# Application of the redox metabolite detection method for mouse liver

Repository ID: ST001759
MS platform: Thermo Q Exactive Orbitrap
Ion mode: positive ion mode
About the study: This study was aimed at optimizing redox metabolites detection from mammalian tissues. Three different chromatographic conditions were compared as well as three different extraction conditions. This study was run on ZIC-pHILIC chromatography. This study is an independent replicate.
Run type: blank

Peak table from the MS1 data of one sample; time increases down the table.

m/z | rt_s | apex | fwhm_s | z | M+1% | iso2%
272.258 | 404 | 2.1e4 | 15 | - | - | -
344.034 | 405 | 2.9e4 | 242 | - | - | -
473.264 | 405 | 2.2e4 | 11 | - | - | -
223.064 | 405 | 1.8e4 | 20 | - | - | -
832.239 | 407 | 2.8e4 | 122 | - | - | -
396.916 | 407 | 2.5e4 | 18 | - | - | -
293.196 | 407 | 2.4e4 | 26 | - | - | -
431.384 | 407 | 1.8e4 | 15 | - | - | -
80.050 | 408 | 2.5e4 | 66 | - | - | -
211.097 | 408 | 2.4e4 | 84 | - | - | -
152.071 | 408 | 2.3e4 | 33 | - | - | -
81.045 | 408 | 2.1e4 | 39 | - | - | -
160.097 | 408 | 2.0e4 | 6 | - | - | -
113.107 | 410 | 2.7e4 | 14 | - | - | -
154.123 | 410 | 2.7e4 | 44 | - | - | -
173.118 | 410 | 2.4e4 | 30 | - | - | -
163.112 | 410 | 2.4e4 | 27 | - | - | -
184.133 | 410 | 2.3e4 | 32 | - | - | -
235.080 | 410 | 2.2e4 | 20 | - | - | -
462.362 | 410 | 2.1e4 | 11 | - | - | -
305.171 | 410 | 2.1e4 | 15 | - | - | -
133.101 | 411 | 2.5e4 | 12 | - | - | -
225.148 | 411 | 2.5e4 | 8 | - | - | -
833.239 | 411 | 2.2e4 | 27 | - | - | -
136.062 | 413 | 2.7e4 | 30 | - | - | -
344.228 | 413 | 2.5e4 | 38 | - | - | -
227.164 | 413 | 2.0e4 | 11 | - | - | -
182.009 | 413 | 1.9e4 | 11 | - | - | -
131.118 | 413 | 1.7e4 | 18 | - | - | -
206.089 | 414 | 1.8e4 | 24 | - | - | -
193.122 | 417 | 3.0e4 | 148 | - | - | -
253.216 | 417 | 1.8e4 | 12 | - | - | -
346.031 | 419 | 3.1e4 | 57 | - | - | -
121.101 | 419 | 2.9e4 | 80 | - | - | -
306.264 | 419 | 2.6e4 | 9 | - | - | -
752.513 | 419 | 2.2e4 | 15 | - | - | -
137.133 | 419 | 2.2e4 | 41 | - | - | -
288.253 | 420 | 2.4e4 | 36 | - | - | -
151.075 | 420 | 2.3e4 | 33 | - | - | -
441.297 | 420 | 2.3e4 | 26 | - | - | -
